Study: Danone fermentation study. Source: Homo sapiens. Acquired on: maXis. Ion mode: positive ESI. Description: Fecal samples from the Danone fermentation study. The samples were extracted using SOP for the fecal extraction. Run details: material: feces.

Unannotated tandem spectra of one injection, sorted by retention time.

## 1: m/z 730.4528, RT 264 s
minor, 0-10%: m/z 481.3040 / 473.1797 / 337.1214 / 274.1363
intermediate, 10-50%: m/z 728.3242 / 605.3729 / 480.2905 / 121.1000 / 101.0626
dominant, 50-100%: m/z 730.4547

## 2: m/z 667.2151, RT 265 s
minor, 0-10%: m/z 615.4816 / 550.2516 / 423.2251 / 355.1082 / 339.1064 / 252.1214
intermediate, 10-50%: m/z 354.1046 / 338.1055
dominant, 50-100%: m/z 353.1011 / 337.1041

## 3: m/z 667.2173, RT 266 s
minor, 0-10%: m/z 664.8895 / 664.3871 / 664.3175 / 354.0684 / 353.0448 / 339.1037
intermediate, 10-50%: m/z 354.1021 / 338.1110
dominant, 50-100%: m/z 353.0996 / 337.1045

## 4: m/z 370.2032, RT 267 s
dominant, 50-100%: m/z 368.1485 / 348.1814 / 333.1565 / 325.2043 / 321.1366 / 313.0754 / 310.1841 / 241.1590 / 107.0860 / 83.0870

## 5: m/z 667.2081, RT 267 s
minor, 0-10%: m/z 555.5301 / 536.2752 / 457.0586 / 388.1404 / 349.2041
intermediate, 10-50%: m/z 354.1029 / 338.0969 / 178.0879
dominant, 50-100%: m/z 353.0967 / 337.1012

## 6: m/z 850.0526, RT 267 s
minor, 0-10%: m/z 763.1371 / 722.9022 / 543.9711 / 366.1251 / 245.9353 / 238.9531
intermediate, 10-50%: m/z 850.0474 / 809.0014 / 675.9798
dominant, 50-100%: m/z 808.0031

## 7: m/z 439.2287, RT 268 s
minor, 0-10%: m/z 436.2669 / 385.1209 / 257.1953 / 130.9300
intermediate, 10-50%: m/z 437.2769 / 337.1029 / 143.1020 / 105.9990 / 101.0191
dominant, 50-100%: m/z 439.2309

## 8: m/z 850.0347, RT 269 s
minor, 0-10%: m/z 847.4395 / 495.2970 / 319.9399 / 257.1649 / 247.0569 / 245.9395
intermediate, 10-50%: m/z 809.0042 / 675.9825 / 563.9705
dominant, 50-100%: m/z 808.0027

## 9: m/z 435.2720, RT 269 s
minor, 0-10%: m/z 393.1529 / 335.2197 / 288.2006 / 233.1202 / 223.1381 / 162.9974
intermediate, 10-50%: m/z 433.3020 / 433.2526 / 433.2281
dominant, 50-100%: m/z 435.2686

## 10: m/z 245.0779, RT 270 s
minor, 0-10%: m/z 242.1080 / 229.0687 / 225.1123 / 217.1199 / 184.0938 / 125.0942 / 121.1020 / 121.0445
intermediate, 10-50%: m/z 107.0834
dominant, 50-100%: m/z 245.0770

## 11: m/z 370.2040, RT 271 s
minor, 0-10%: m/z 132.0117 / 95.0929
intermediate, 10-50%: m/z 368.2323 / 337.2002 / 324.2014 / 310.1860 / 275.0691 / 97.1046 / 86.0051
dominant, 50-100%: m/z 370.2076

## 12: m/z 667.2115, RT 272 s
minor, 0-10%: m/z 665.4095 / 220.1143
intermediate, 10-50%: m/z 396.2219 / 354.0997 / 339.1194 / 338.1087 / 335.2200 / 285.1734
dominant, 50-100%: m/z 353.1044 / 337.1042

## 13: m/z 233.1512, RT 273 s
minor, 0-10%: m/z 219.1084 / 209.0660 / 202.0353 / 179.1103 / 163.0810 / 147.0517 / 125.9861 / 111.0813 / 105.0297
dominant, 50-100%: m/z 233.1485

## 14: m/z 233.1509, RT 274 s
minor, 0-10%: m/z 220.0460 / 218.0755 / 209.0671 / 201.1048 / 165.1118 / 160.0584 / 110.1312 / 105.0306 / 78.0421
dominant, 50-100%: m/z 233.1507

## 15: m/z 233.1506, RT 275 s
intermediate, 10-50%: m/z 222.1334 / 209.9417 / 209.0303 / 202.1454 / 193.0513 / 156.0638 / 155.0426 / 133.1029 / 105.0338
dominant, 50-100%: m/z 233.1539

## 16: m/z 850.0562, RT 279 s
minor, 0-10%: m/z 807.8368 / 675.9855 / 563.9699 / 533.3670 / 417.1458 / 366.4277 / 245.9320
intermediate, 10-50%: m/z 850.0479 / 809.0101
dominant, 50-100%: m/z 808.0016

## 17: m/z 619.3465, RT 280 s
intermediate, 10-50%: m/z 617.3740 / 599.3311 / 337.0979 / 327.1701 / 305.1750 / 227.1288 / 202.0840 / 180.1019
dominant, 50-100%: m/z 619.3530 / 315.1666

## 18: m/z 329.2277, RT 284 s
minor, 0-10%: m/z 311.2094 / 288.0913 / 241.0692 / 178.1265 / 139.1128 / 111.0792 / 85.0295
intermediate, 10-50%: m/z 105.0324
dominant, 50-100%: m/z 329.2268 / 149.0597

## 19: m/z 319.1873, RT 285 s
minor, 0-10%: m/z 317.1638 / 232.9735 / 227.1301 / 178.1736 / 156.8333 / 151.0628 / 149.0548 / 123.1202 / 101.0651
dominant, 50-100%: m/z 319.1888

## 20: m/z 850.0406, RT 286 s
minor, 0-10%: m/z 676.9877 / 675.9848 / 543.9540 / 471.9601 / 451.9449 / 411.9429 / 306.3032
intermediate, 10-50%: m/z 850.0438 / 809.0067
dominant, 50-100%: m/z 807.9997

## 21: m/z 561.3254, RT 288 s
intermediate, 10-50%: m/z 559.3312 / 525.3006 / 447.2729 / 355.2071
dominant, 50-100%: m/z 543.3179 / 415.2293 / 387.2394 / 373.2231 / 227.1312 / 189.1100

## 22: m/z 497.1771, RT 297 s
minor, 0-10%: m/z 461.3005 / 456.0895 / 421.7044 / 395.0682 / 334.2636 / 317.2088 / 233.0857 / 151.1127 / 99.0792
dominant, 50-100%: m/z 497.1811

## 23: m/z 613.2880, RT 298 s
intermediate, 10-50%: m/z 611.3334 / 611.3011 / 471.1960 / 453.1828 / 425.1873 / 301.0954 / 259.0911 / 245.0716 / 123.0402
dominant, 50-100%: m/z 613.2902

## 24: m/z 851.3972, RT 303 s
minor, 0-10%: m/z 810.0198 / 675.9781 / 583.9700 / 563.9664 / 439.1949 / 437.1229
intermediate, 10-50%: m/z 809.0076 / 438.1992
dominant, 50-100%: m/z 808.0012 / 437.1919

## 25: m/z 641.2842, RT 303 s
intermediate, 10-50%: m/z 639.3151 / 471.1889 / 453.1835 / 337.1057 / 324.1416 / 263.0797 / 245.0726 / 227.1264 / 227.0595
dominant, 50-100%: m/z 641.2861

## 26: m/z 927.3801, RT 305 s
minor, 0-10%: m/z 925.0180 / 791.9866 / 678.9755 / 677.9698 / 321.9286 / 247.9329
intermediate, 10-50%: m/z 927.3940 / 924.0156 / 790.9973
dominant, 50-100%: m/z 923.0113

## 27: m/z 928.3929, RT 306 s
intermediate, 10-50%: m/z 925.5503 / 925.0329 / 867.3649 / 808.3298 / 792.0040 / 677.9927 / 337.1108 / 286.1808 / 183.1174
dominant, 50-100%: m/z 924.0147

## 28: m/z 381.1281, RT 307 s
minor, 0-10%: m/z 362.2457 / 334.9968 / 325.1736 / 318.8661 / 185.0336 / 181.1600 / 136.0905
intermediate, 10-50%: m/z 379.1991 / 331.2147
dominant, 50-100%: m/z 381.1336

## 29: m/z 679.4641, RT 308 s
minor, 0-10%: m/z 677.4509 / 677.3509 / 676.5134 / 566.0251 / 405.2393 / 338.1066
intermediate, 10-50%: m/z 366.1361
dominant, 50-100%: m/z 679.4572 / 365.1369 / 337.1054

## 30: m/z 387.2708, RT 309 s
minor, 0-10%: m/z 372.1906 / 283.1726 / 218.0908 / 199.1320 / 175.1563 / 83.0535
intermediate, 10-50%: m/z 385.2808 / 385.2401 / 307.1115
dominant, 50-100%: m/z 387.2691
